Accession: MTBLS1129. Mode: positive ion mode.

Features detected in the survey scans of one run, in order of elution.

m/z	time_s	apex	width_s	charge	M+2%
261.038	22	4.4e3	2	-	-
334.037	22	3.9e3	2	-	-
97.027	22	3.5e3	2	-	-
112.999	22	2.0e4	2	-	-
264.118	22	1.7e4	2	-	-
114.065	22	1.7e4	2	-	-
129.065	22	1.5e4	2	-	-
257.007	22	6.8e3	3	-	-
370.068	22	6.5e3	2	-	-
136.047	22	5.4e3	1	-	-
340.022	22	4.5e3	2	-	-
354.075	22	3.8e3	2	-	-
487.035	23	1.1e4	2	-	-
138.053	23	5.4e3	2	-	-
171.148	23	4.6e3	1	-	-
503.007	23	4.4e3	2	-	-
663.096	23	3.5e3	2	-	-
102.090	23	2.5e4	1	-	-
298.053	23	1.8e4	2	-	-
705.190	23	1.7e4	2	1	11
471.333	23	8.3e3	2	-	-
308.093	23	7.9e3	3	-	-
369.250	23	6.7e3	2	1	-
317.193	23	6.0e3	2	-	-
641.104	23	5.1e3	2	-	-
310.114	23	3.6e3	2	-	-
404.226	23	3.5e3	3	-	-
517.266	23	2.1e4	1	1	-
272.173	23	1.8e4	2	-	-
244.165	23	1.7e4	3	-	-
461.273	23	1.4e4	1	-	-
329.195	23	1.2e4	2	1	-
542.371	23	1.1e4	1	1	-
851.271	23	1.0e4	2	-	-
374.219	23	1.0e4	2	-	-
416.251	23	1.0e4	2	-	-
373.222	23	8.1e3	2	-	-
402.243	23	7.7e3	1	-	-
546.302	23	7.2e3	2	-	-
228.978	23	7.0e3	3	-	-
867.245	23	6.0e3	1	-	-
431.239	23	5.7e3	2	-	-
627.389	23	5.7e3	1	-	-
359.209	23	5.4e3	2	-	-
475.286	23	5.1e3	1	-	-
303.204	23	5.1e3	2	-	-
331.206	23	4.5e3	1	-	-
147.115	23	4.1e3	2	-	-
363.699	23	4.1e3	2	2	-
474.273	23	4.0e3	2	-	-
429.258	23	3.9e3	1	-	-
403.238	23	3.7e3	2	-	-
560.287	23	3.5e3	1	-	-
327.069	24	1.8e4	2	-	-
212.092	24	1.8e4	1	1	-
360.225	24	1.6e4	2	-	-
188.128	24	1.6e4	2	-	-
112.049	24	1.6e4	2	-	-
541.302	24	1.5e4	1	-	-
170.074	24	1.3e4	2	-	-
271.154	24	1.3e4	2	-	-
484.120	24	1.2e4	2	1	-
314.085	24	1.1e4	2	-	-
324.057	24	1.1e4	2	-	-
346.040	24	1.1e4	2	-	-
125.069	24	1.0e4	2	-	-
483.297	24	1.0e4	2	-	-
514.304	24	9.7e3	1	1	-
136.061	24	9.5e3	1	-	-
430.242	24	9.4e3	2	-	-
386.241	24	8.6e3	2	-	-
228.081	24	7.4e3	2	-	-
375.222	24	7.4e3	2	1	-
362.015	24	6.8e3	3	-	-
330.061	24	6.8e3	2	-	-
428.290	24	6.6e3	2	-	-
432.244	24	6.3e3	1	-	-
316.105	24	6.2e3	1	-	-
530.301	24	4.9e3	2	-	-
536.234	24	4.8e3	1	-	-
429.740	24	4.7e3	2	-	-
371.055	24	4.6e3	2	-	-
418.259	24	4.5e3	2	-	-
441.115	24	4.1e3	2	-	-
233.024	24	4.1e3	4	-	-
80.049	24	3.9e3	2	-	-
457.276	24	3.8e3	2	-	-
306.130	24	3.7e3	1	-	-
499.120	24	3.6e3	2	-	-
451.722	24	3.4e3	2	-	-
277.103	24	2.4e4	2	-	-
405.211	24	1.7e4	2	1	-
172.132	24	1.0e4	2	-	-
192.159	24	9.9e3	2	-	-
263.015	24	9.0e3	4	-	-
186.109	24	7.0e3	3	-	-
234.908	24	4.2e3	4	-	-
374.105	24	6.5e3	2	-	-
199.188	24	3.5e3	20	-	-
145.049	25	7.6e3	2	-	-
172.957	25	4.5e3	4	-	-
207.986	25	4.3e3	10	-	-
161.979	25	7.5e3	8	1	-
176.121	25	6.4e3	4	-	-
131.929	25	4.1e3	9	-	-
136.931	25	2.4e4	9	-	-
296.067	25	1.0e4	3	-	-
193.930	25	7.8e3	9	-	-
270.952	25	4.7e3	2	-	-
147.111	25	4.6e3	7	-	-
191.974	25	3.4e3	3	-	-
130.525	26	5.5e3	8	-	-
279.092	26	5.4e3	2	-	-
270.955	26	5.0e3	3	-	-
223.965	26	4.3e3	6	-	-
139.531	26	4.9e3	8	-	-
203.222	26	4.8e3	3	-	-
204.997	27	7.3e3	8	-	-
185.116	27	3.7e3	4	-	-
179.990	27	4.4e3	9	-	-
218.983	28	1.2e4	7	-	-
270.952	28	5.9e3	3	-	-
195.968	28	1.9e4	9	-	-
169.036	28	4.5e3	4	-	-
172.974	28	5.4e3	2	-	-
232.013	28	3.8e3	3	-	-
156.040	29	5.1e3	7	-	-
203.222	29	4.4e3	4	1	-
236.995	30	3.4e3	3	-	-
123.040	30	4.5e3	7	-	-
312.962	30	3.5e3	2	-	-
112.005	30	4.2e3	6	-	-
214.918	31	8.4e3	6	-	-
212.092	31	6.0e3	3	-	-
160.985	31	4.4e3	4	-	-
159.969	31	6.5e3	5	-	-
146.028	31	5.1e3	4	-	-
165.047	31	3.6e3	7	-	-
141.001	31	2.0e4	1	-	-
77.038	31	1.7e4	1	-	-
273.955	31	1.4e4	2	-	-
88.021	31	1.1e4	2	-	-
151.035	31	9.7e3	2	-	-
280.096	31	7.5e3	3	-	-
277.103	32	2.1e4	2	-	-
110.009	32	2.0e4	8	-	-
202.038	32	9.9e3	2	-	-
125.070	32	9.8e3	3	-	-
160.133	32	6.7e3	3	-	-
136.061	32	6.4e3	2	-	-
259.134	32	8.9e3	2	-	-
247.041	32	8.7e3	4	-	-
434.116	32	7.1e3	2	-	-
196.987	32	5.8e3	2	-	-
272.173	32	4.8e3	4	-	-
273.653	32	4.3e3	2	-	-
112.050	33	2.6e4	2	-	-
327.066	33	2.6e4	2	1	7
113.035	33	2.0e4	2	-	-
515.143	33	1.2e4	2	2	-
186.112	33	1.1e4	1	-	-
484.117	33	7.6e3	2	-	-
189.124	33	7.0e3	1	-	-
172.134	33	6.7e3	1	-	-
346.037	33	6.3e3	3	-	-
279.677	33	4.9e3	1	-	-
517.258	33	4.7e3	1	-	-
358.701	33	4.6e3	2	-	-
324.059	33	1.2e4	2	-	-
192.161	33	7.3e3	2	-	-
596.169	33	6.6e3	2	2	-
362.010	33	4.9e3	3	-	-
188.024	33	2.5e4	3	-	-
152.003	33	2.5e4	2	1	-
201.007	33	2.4e4	2	-	-
226.961	33	2.3e4	3	-	-
110.976	33	1.9e4	3	-	-
136.025	33	1.6e4	2	-	-
309.049	33	1.5e4	2	-	-
203.047	33	1.4e4	2	-	-
173.011	33	5.8e3	2	-	-
249.046	33	4.6e3	10	-	-
459.007	33	3.7e3	1	-	-
146.997	33	3.7e3	3	-	-
267.983	33	3.6e3	2	-	-
170.013	34	2.4e4	3	-	-
265.023	34	2.0e4	5	-	-
346.997	34	1.8e4	3	-	-
236.070	34	1.6e4	4	-	-
297.014	34	8.8e3	2	-	-
393.003	34	6.6e3	3	-	-
154.035	34	6.5e3	3	-	-
158.505	34	6.2e3	3	-	-
139.018	34	5.9e3	6	-	-
183.007	34	5.9e3	2	-	-
316.991	34	5.6e3	5	-	-
191.981	34	5.2e3	3	-	-
206.037	34	5.1e3	3	-	-
315.023	34	4.6e3	2	-	-
365.008	34	4.6e3	2	-	-
